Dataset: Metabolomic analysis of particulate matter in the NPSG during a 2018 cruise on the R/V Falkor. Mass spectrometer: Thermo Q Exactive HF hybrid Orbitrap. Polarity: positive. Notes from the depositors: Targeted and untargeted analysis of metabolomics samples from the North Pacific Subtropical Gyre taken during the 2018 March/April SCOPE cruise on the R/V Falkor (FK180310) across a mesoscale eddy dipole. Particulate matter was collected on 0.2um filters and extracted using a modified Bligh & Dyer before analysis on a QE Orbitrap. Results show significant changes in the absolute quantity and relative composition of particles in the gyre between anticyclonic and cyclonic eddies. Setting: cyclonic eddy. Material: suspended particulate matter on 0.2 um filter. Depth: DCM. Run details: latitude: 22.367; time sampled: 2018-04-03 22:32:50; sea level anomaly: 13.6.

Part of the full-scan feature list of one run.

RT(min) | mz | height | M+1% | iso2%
4.40 | 154.053 | 3.8e5 | - | -
4.43 | 99.045 | 4.4e5 | - | -
4.72 | 116.107 | 3.8e5 | - | -
4.81 | 112.051 | 1.1e6 | 5 | -
4.81 | 137.046 | 1.1e6 | 6 | -
5.01 | 144.102 | 2.8e6 | - | -
5.10 | 132.102 | 5.6e6 | 7 | -
5.19 | 76.076 | 4.3e7 | 4 | -
5.19 | 151.144 | 1.2e6 | 6 | -
5.19 | 157.097 | 1.0e6 | 8 | -
5.19 | 362.217 | 3.8e5 | - | -
5.20 | 401.125 | 1.2e6 | 8 | -
5.26 | 162.112 | 8.0e5 | 10 | -
5.28 | 130.159 | 7.1e5 | - | -
5.38 | 117.049 | 1.1e7 | 2 | 2
5.38 | 112.051 | 2.6e6 | - | -
5.38 | 127.073 | 9.2e5 | - | -
5.40 | 72.081 | 4.0e5 | - | -
5.43 | 90.092 | 4.2e6 | - | -
5.43 | 184.064 | 6.2e5 | - | -
5.43 | 139.030 | 4.3e5 | - | -
5.44 | 152.071 | 1.5e6 | - | -
5.44 | 97.065 | 1.2e6 | - | -
5.44 | 336.202 | 5.5e5 | - | -
5.46 | 278.160 | 3.9e5 | - | -
5.47 | 92.037 | 7.1e5 | - | -
5.49 | 306.191 | 3.9e5 | - | -
5.50 | 334.186 | 5.7e5 | 17 | -
5.50 | 211.133 | 4.5e5 | - | -
5.52 | 179.005 | 2.4e6 | - | -
5.54 | 181.011 | 5.1e7 | 3 | -
5.54 | 180.008 | 1.1e6 | - | -
5.54 | 204.123 | 6.3e5 | - | -
5.56 | 153.091 | 4.3e5 | - | -
5.58 | 83.061 | 3.0e6 | 6 | -
5.58 | 355.934 | 6.2e5 | - | -
5.58 | 380.228 | 4.2e5 | - | -
5.59 | 123.100 | 5.7e5 | - | -
5.63 | 318.191 | 4.4e5 | - | -
5.64 | 353.936 | 1.4e6 | - | -
5.64 | 320.207 | 3.8e5 | - | -
5.69 | 133.099 | 4.5e5 | - | -
5.72 | 141.066 | 7.8e5 | - | -
5.73 | 120.091 | 1.3e6 | 7 | -
5.73 | 118.123 | 4.0e5 | - | -
5.76 | 140.068 | 3.6e5 | - | -
5.78 | 118.086 | 2.8e8 | 6 | -
5.78 | 124.100 | 3.3e7 | - | -
5.78 | 119.084 | 1.1e6 | - | -
5.78 | 123.097 | 8.6e5 | - | -
5.78 | 290.160 | 4.8e5 | - | -
5.90 | 227.128 | 4.8e5 | - | -
5.93 | 153.077 | 1.1e6 | - | -
5.98 | 312.041 | 1.2e6 | - | -
5.98 | 169.086 | 9.4e5 | - | -
5.98 | 121.101 | 5.4e5 | - | -
5.98 | 109.065 | 5.3e5 | - | -
6.07 | 111.081 | 1.0e6 | - | -
6.07 | 137.096 | 5.9e5 | - | -
6.20 | 160.097 | 1.3e6 | - | -
6.28 | 138.055 | 1.2e7 | 7 | -
6.49 | 128.954 | 3.5e6 | - | -
6.49 | 62.982 | 1.2e6 | - | -
6.49 | 76.076 | 5.0e5 | - | -
6.49 | 87.092 | 4.8e5 | - | -
6.51 | 175.108 | 7.8e5 | 8 | -
6.51 | 185.092 | 7.5e5 | 9 | -
6.52 | 158.081 | 3.9e5 | - | -
6.61 | 170.118 | 7.5e5 | - | -
6.64 | 139.050 | 7.0e5 | - | -
6.69 | 152.057 | 3.0e7 | 5 | -
6.69 | 155.054 | 6.4e6 | 5 | -
6.69 | 162.112 | 5.4e6 | 8 | -
6.69 | 174.039 | 3.6e6 | 6 | -
6.69 | 177.036 | 7.5e5 | - | -
6.69 | 153.054 | 6.5e5 | - | -
6.69 | 213.109 | 3.8e5 | - | -
6.70 | 325.088 | 4.2e5 | - | -
6.70 | 135.030 | 3.9e5 | - | -
6.78 | 146.118 | 6.2e5 | 10 | -
6.79 | 236.149 | 1.5e6 | 9 | -
6.79 | 171.113 | 1.0e6 | 10 | -
6.81 | 148.097 | 3.8e6 | 7 | -
6.85 | 180.102 | 1.3e6 | - | -
6.87 | 104.071 | 1.1e6 | 5 | -
6.88 | 128.954 | 1.8e7 | - | -
6.88 | 118.087 | 8.4e6 | 6 | -
6.88 | 173.092 | 1.2e6 | 8 | -
6.88 | 186.944 | 1.1e6 | - | -
6.88 | 181.012 | 1.0e6 | - | -
6.88 | 62.982 | 5.2e5 | - | -
6.93 | 121.032 | 7.7e6 | 4 | 5
6.93 | 165.058 | 9.0e5 | - | -
6.95 | 160.097 | 3.8e6 | 7 | -
6.95 | 147.047 | 5.6e5 | - | -
6.95 | 166.086 | 4.8e5 | - | -
6.99 | 143.082 | 1.9e6 | 7 | -
7.04 | 122.081 | 2.1e6 | 5 | -
7.04 | 126.137 | 8.1e5 | - | -
7.11 | 62.061 | 5.2e6 | - | -
7.17 | 181.031 | 7.6e5 | - | -
7.32 | 155.081 | 1.3e7 | 8 | -
7.42 | 166.046 | 4.4e5 | - | -
7.43 | 158.118 | 4.0e5 | - | -
7.46 | 123.115 | 3.8e6 | 5 | -
7.46 | 116.071 | 3.5e6 | 5 | -
7.46 | 122.108 | 8.5e5 | - | -
7.46 | 70.066 | 4.2e5 | - | -
7.46 | 186.954 | 3.8e5 | - | -
7.56 | 143.082 | 1.8e6 | - | -
7.56 | 124.044 | 5.6e5 | - | -
7.57 | 225.982 | 1.5e6 | 13 | 110
7.65 | 82.014 | 4.8e5 | - | -
7.68 | 180.044 | 4.1e5 | - | -
7.69 | 123.041 | 1.3e7 | 12 | 14
7.69 | 164.067 | 1.1e7 | 11 | 15
7.69 | 144.102 | 3.7e6 | 8 | -
7.69 | 141.051 | 2.0e6 | 13 | -
7.69 | 106.087 | 6.0e5 | - | -
7.71 | 139.018 | 2.2e6 | - | -
7.79 | 97.992 | 9.5e5 | - | -
7.83 | 250.988 | 9.6e6 | 2 | -
7.83 | 265.003 | 8.4e5 | - | -
7.83 | 268.014 | 7.1e5 | - | -
7.89 | 166.086 | 6.0e5 | 10 | -
7.91 | 132.102 | 2.2e7 | 6 | -
8.03 | 160.097 | 9.7e5 | 10 | -
8.11 | 80.948 | 5.3e5 | - | -
8.21 | 135.047 | 3.9e7 | 5 | 5
8.21 | 162.112 | 4.0e6 | 7 | -
8.27 | 179.074 | 6.5e5 | 9 | -
8.29 | 193.089 | 7.6e5 | 9 | -
8.32 | 129.066 | 6.6e6 | 5 | 5
8.32 | 146.118 | 3.0e6 | 8 | -
8.47 | 212.095 | 2.0e6 | 8 | -
8.53 | 80.948 | 4.9e5 | - | -
8.61 | 236.149 | 1.8e6 | 10 | -
8.78 | 101.108 | 1.2e6 | 5 | -
8.91 | 148.106 | 1.8e6 | 13 | -
8.93 | 165.132 | 3.9e5 | 10 | -
8.99 | 176.128 | 1.3e6 | 9 | -
9.05 | 74.097 | 2.5e7 | 0 | -
9.07 | 75.100 | 1.1e6 | - | -
9.11 | 447.052 | 3.7e5 | - | -
9.14 | 393.050 | 9.3e5 | - | -
9.14 | 116.118 | 5.2e5 | - | -
9.16 | 87.092 | 9.7e5 | - | -
9.16 | 64.016 | 8.2e5 | - | -
9.16 | 198.965 | 6.1e5 | - | -
9.16 | 200.962 | 5.2e5 | - | -
9.16 | 132.102 | 4.9e5 | - | -
9.20 | 287.044 | 6.4e5 | - | -
9.22 | 338.050 | 3.4e6 | - | -
9.22 | 252.144 | 3.0e6 | 11 | -
9.22 | 340.047 | 2.6e6 | - | -
9.22 | 444.056 | 2.0e6 | - | -
9.22 | 177.043 | 1.7e6 | - | -
9.22 | 179.040 | 1.7e6 | - | -
9.22 | 391.053 | 9.6e5 | - | -
9.22 | 442.059 | 7.1e5 | - | -
9.22 | 395.047 | 5.0e5 | - | -
9.22 | 874.073 | 4.8e5 | 80 | -
9.23 | 713.066 | 1.6e7 | 13 | 78
9.23 | 711.069 | 1.4e7 | 15 | -
9.23 | 717.061 | 7.2e6 | 8 | 41
9.23 | 709.073 | 6.6e6 | 15 | -
9.23 | 446.053 | 2.4e6 | - | -
9.23 | 552.060 | 2.0e6 | - | -
9.23 | 554.057 | 1.6e6 | - | -
9.23 | 707.076 | 1.5e6 | 12 | -
9.23 | 551.061 | 1.3e6 | - | -
9.23 | 501.054 | 1.2e6 | 7 | 48
9.23 | 342.044 | 1.1e6 | - | -
9.23 | 721.055 | 9.7e5 | - | -
9.23 | 285.047 | 9.3e5 | - | -
9.23 | 605.063 | 7.0e5 | 60 | 99
9.23 | 556.054 | 6.3e5 | - | -
9.23 | 181.038 | 5.8e5 | - | -
9.23 | 658.066 | 5.1e5 | 11 | 100
9.23 | 339.048 | 4.6e5 | - | -
9.23 | 872.076 | 4.1e5 | - | -
9.23 | 495.063 | 4.1e5 | - | -
9.23 | 873.075 | 4.1e5 | - | -
9.23 | 662.061 | 4.0e5 | - | -
9.25 | 104.107 | 4.5e7 | 6 | -
9.25 | 553.059 | 1.8e6 | - | -
9.25 | 336.053 | 1.7e6 | - | -
9.25 | 448.051 | 1.5e6 | - | -
9.25 | 497.060 | 1.2e6 | - | -
9.25 | 555.056 | 1.0e6 | - | -
9.25 | 550.063 | 8.0e5 | - | -
9.25 | 450.048 | 6.1e5 | - | -
9.25 | 283.050 | 5.7e5 | - | -
9.25 | 418.553 | 4.3e5 | - | -
9.25 | 419.552 | 3.8e5 | - | -
9.29 | 499.057 | 1.6e6 | - | -
9.29 | 101.108 | 5.2e5 | - | -
9.31 | 445.055 | 4.6e5 | - | -
9.31 | 121.068 | 4.5e5 | - | -
9.34 | 127.087 | 5.3e5 | - | -
9.36 | 179.074 | 2.2e6 | 8 | 4
9.36 | 164.128 | 4.4e5 | - | -
9.36 | 95.044 | 4.3e5 | - | -
9.36 | 389.056 | 4.2e5 | - | -
9.36 | 73.077 | 3.9e5 | - | -
9.37 | 115.087 | 1.5e6 | - | -
9.37 | 103.087 | 9.1e5 | - | -
9.37 | 130.098 | 3.7e5 | - | -
9.45 | 154.980 | 1.1e6 | - | -
9.46 | 194.010 | 4.1e6 | 10 | 79
9.46 | 198.004 | 8.2e5 | - | -
9.48 | 60.064 | 9.4e5 | - | -
9.48 | 115.958 | 3.7e5 | - | -
9.49 | 172.991 | 5.0e5 | - | -
9.51 | 170.994 | 5.8e5 | - | -
9.51 | 164.960 | 4.4e5 | 13 | -
9.52 | 198.010 | 2.6e6 | - | -
9.52 | 156.984 | 1.8e6 | 4 | 33
9.52 | 152.983 | 1.5e6 | 13 | -
9.52 | 289.929 | 7.8e5 | 27 | 63
9.52 | 205.986 | 5.7e5 | - | -
9.52 | 207.983 | 5.6e5 | - | -
9.52 | 209.987 | 5.6e5 | - | -
9.52 | 166.957 | 5.0e5 | 13 | 42
9.52 | 211.984 | 3.6e5 | - | -
9.54 | 200.007 | 8.3e5 | 7 | -
9.54 | 287.932 | 5.2e5 | 27 | -
9.58 | 176.092 | 4.1e5 | - | -
9.62 | 182.033 | 7.8e6 | 10 | 45
9.62 | 141.006 | 2.5e6 | 4 | 41
9.62 | 258.110 | 1.7e6 | 8 | -
9.62 | 159.017 | 7.4e5 | 11 | 43
9.63 | 198.997 | 6.5e5 | 23 | 61
9.63 | 186.028 | 3.6e5 | - | -
9.65 | 132.077 | 1.0e6 | 5 | -
9.65 | 240.023 | 5.2e5 | 17 | 53
9.68 | 193.053 | 1.1e6 | 9 | -
9.68 | 93.074 | 5.5e5 | - | -
9.68 | 90.055 | 4.9e5 | - | -
9.72 | 157.074 | 8.1e5 | 7 | -
9.72 | 313.000 | 5.4e5 | - | -
9.74 | 123.040 | 2.8e7 | 4 | 14
9.74 | 164.067 | 2.3e7 | 10 | 15
9.74 | 139.018 | 5.0e6 | - | -
9.74 | 141.051 | 4.5e6 | - | -
9.74 | 181.031 | 3.8e6 | - | -
9.74 | 197.008 | 1.3e6 | - | -
9.74 | 199.041 | 7.5e5 | - | -
9.74 | 225.021 | 6.9e5 | 24 | 28
9.74 | 239.021 | 6.1e5 | - | -
9.74 | 92.037 | 4.8e5 | - | -
9.75 | 82.014 | 1.1e6 | - | -
9.75 | 126.022 | 5.1e5 | - | -
9.77 | 183.029 | 1.1e6 | - | -
9.78 | 124.041 | 3.6e6 | - | -
9.78 | 143.048 | 6.9e5 | - | -
9.80 | 142.052 | 5.6e5 | - | -
9.81 | 209.048 | 9.3e5 | 8 | -
9.81 | 275.071 | 4.5e5 | - | -
9.88 | 128.954 | 8.3e6 | - | -
9.88 | 118.086 | 4.2e6 | 5 | -
9.88 | 87.092 | 1.3e6 | - | -
9.88 | 186.944 | 1.3e6 | - | -
9.88 | 111.092 | 1.0e6 | - | -
9.88 | 152.071 | 8.2e5 | - | -
9.88 | 64.016 | 6.4e5 | - | -
9.88 | 126.103 | 5.7e5 | - | -
9.88 | 171.113 | 5.3e5 | - | -
9.88 | 82.945 | 4.7e5 | - | -
9.88 | 272.970 | 4.4e5 | - | -
9.88 | 163.033 | 4.3e5 | - | -
9.88 | 113.108 | 4.0e5 | - | -
9.88 | 146.092 | 3.8e5 | - | -
9.89 | 122.007 | 1.7e6 | 12 | 14
9.89 | 80.948 | 1.2e6 | - | -
9.89 | 62.982 | 8.1e5 | - | -
9.89 | 120.972 | 7.0e5 | - | -
9.92 | 147.076 | 1.6e6 | 6 | -
9.94 | 130.050 | 1.0e6 | 5 | -
10.06 | 128.954 | 1.9e7 | - | -
10.06 | 87.092 | 3.9e6 | - | -
10.06 | 122.006 | 2.8e6 | 12 | 14
10.06 | 120.972 | 2.5e6 | - | -
10.06 | 64.016 | 1.5e6 | - | -
10.06 | 111.092 | 1.0e6 | - | -
10.06 | 101.071 | 8.6e5 | - | -
10.06 | 126.103 | 6.9e5 | - | -
10.06 | 130.098 | 5.9e5 | - | -
10.06 | 97.076 | 5.0e5 | - | -
10.06 | 103.087 | 4.9e5 | - | -
10.06 | 163.033 | 4.9e5 | - | -
10.06 | 132.102 | 4.7e5 | - | -
10.06 | 137.984 | 3.6e5 | - | -
10.10 | 372.190 | 5.7e5 | - | -
10.12 | 111.081 | 5.4e5 | - | -
10.13 | 90.055 | 4.4e5 | - | -
10.15 | 97.065 | 6.8e5 | - | -
10.16 | 62.061 | 6.7e6 | - | -
10.19 | 355.934 | 4.3e5 | - | -
10.22 | 104.071 | 1.3e6 | 6 | 3
10.27 | 312.041 | 7.7e5 | - | -
10.49 | 128.954 | 2.6e6 | - | -
10.49 | 62.982 | 7.5e5 | - | -
10.49 | 120.973 | 5.6e5 | - | -
10.49 | 186.944 | 5.1e5 | - | -
10.53 | 165.071 | 5.9e5 | - | -
10.59 | 128.954 | 4.6e5 | - | -
10.65 | 353.055 | 5.3e5 | - | -
10.78 | 130.050 | 5.6e5 | 7 | -
10.78 | 84.045 | 4.3e5 | - | -
10.80 | 148.060 | 2.6e6 | 6 | -
10.84 | 128.954 | 4.9e5 | - | -
10.99 | 100.025 | 6.7e5 | - | -
11.01 | 155.982 | 4.6e5 | - | -
11.15 | 296.046 | 7.7e5 | - | -
11.21 | 118.065 | 4.2e5 | - | -
11.45 | 128.954 | 6.2e6 | - | -
11.45 | 120.972 | 6.4e5 | - | -
11.69 | 128.954 | 8.3e6 | - | -
11.69 | 122.006 | 3.8e6 | 12 | 14
11.69 | 87.092 | 3.0e6 | - | -
11.69 | 120.972 | 2.6e6 | - | -
11.69 | 367.094 | 1.7e6 | 6 | -
11.69 | 111.092 | 8.3e5 | - | -
11.69 | 64.016 | 8.2e5 | - | -
11.69 | 101.071 | 7.5e5 | - | -
11.69 | 309.041 | 7.2e5 | - | -
11.69 | 163.033 | 6.8e5 | - | -
11.69 | 137.984 | 5.4e5 | - | -
11.69 | 85.077 | 4.7e5 | - | -
11.69 | 75.056 | 4.7e5 | - | -
11.80 | 128.954 | 2.1e6 | - | -
11.93 | 97.992 | 2.5e6 | - | -
12.31 | 180.044 | 1.0e6 | - | -
12.64 | 151.035 | 5.0e5 | - | -
12.87 | 166.046 | 9.8e5 | 13 | -
13.07 | 142.939 | 9.2e6 | - | -
13.07 | 137.983 | 5.2e6 | - | -
13.07 | 144.982 | 3.4e6 | 5 | 44
13.07 | 252.977 | 2.6e6 | - | -
13.07 | 224.979 | 1.8e6 | - | -
13.07 | 87.092 | 1.7e6 | - | -
13.07 | 396.914 | 1.6e6 | 17 | 24
13.07 | 470.882 | 1.5e6 | 16 | 32
13.07 | 64.016 | 1.2e6 | - | -
13.07 | 322.946 | 1.1e6 | - | -
13.07 | 353.936 | 1.0e6 | - | -
13.07 | 367.971 | 1.0e6 | - | -
13.07 | 179.010 | 8.4e5 | - | -
13.07 | 111.092 | 8.3e5 | - | -
13.07 | 482.966 | 7.2e5 | - | -
13.07 | 235.950 | 6.8e5 | - | -
13.07 | 101.071 | 5.3e5 | - | -
13.07 | 281.920 | 4.6e5 | - | -
13.07 | 700.866 | 4.6e5 | - | -
13.07 | 712.953 | 4.1e5 | - | -
13.07 | 585.875 | 4.0e5 | - | -
13.07 | 97.076 | 3.8e5 | - | -
13.10 | 260.001 | 1.9e6 | - | -
13.12 | 317.991 | 2.7e6 | 16 | 21
13.12 | 294.975 | 9.2e5 | 16 | -
13.12 | 262.034 | 4.1e5 | - | -
13.13 | 593.003 | 3.4e6 | - | -
13.13 | 230.995 | 2.1e6 | - | -
13.13 | 466.926 | 1.3e6 | - | -
13.13 | 366.909 | 1.2e6 | - | -
13.13 | 582.916 | 1.0e6 | - | -
13.13 | 481.903 | 9.9e5 | 5 | 19
13.13 | 392.959 | 8.8e5 | - | -
13.13 | 278.961 | 8.6e5 | - | -
13.13 | 250.017 | 8.5e5 | - | -
13.13 | 594.999 | 8.0e5 | - | -
13.13 | 368.942 | 7.0e5 | - | -
13.13 | 277.965 | 6.2e5 | - | -
13.13 | 351.932 | 3.6e5 | - | -
13.16 | 137.983 | 4.0e6 | - | -
13.16 | 252.977 | 2.5e6 | - | -
13.16 | 470.881 | 1.3e6 | - | -
13.16 | 396.914 | 1.2e6 | 20 | 26
13.16 | 367.971 | 1.1e6 | - | -
13.16 | 224.979 | 9.6e5 | - | -
13.16 | 64.016 | 9.4e5 | - | -
13.16 | 482.965 | 9.3e5 | - | -
13.16 | 322.946 | 8.2e5 | - | -
13.16 | 179.010 | 7.9e5 | - | -
13.16 | 87.092 | 6.6e5 | - | -
13.16 | 597.959 | 6.6e5 | - | -
13.16 | 235.950 | 5.1e5 | - | -
13.16 | 472.878 | 4.6e5 | - | -
13.16 | 585.874 | 4.5e5 | - | -
13.16 | 712.953 | 4.3e5 | - | -
13.19 | 133.028 | 1.7e7 | - | -
13.19 | 276.964 | 4.2e6 | - | -
13.19 | 478.010 | 3.4e6 | - | -
13.19 | 580.920 | 2.8e6 | 19 | -
13.19 | 695.914 | 2.5e6 | 22 | 46
13.19 | 707.997 | 2.2e6 | 11 | 26
13.19 | 292.942 | 1.5e6 | - | -
13.19 | 810.907 | 1.1e6 | 20 | 51
13.19 | 822.991 | 9.1e5 | 29 | 36
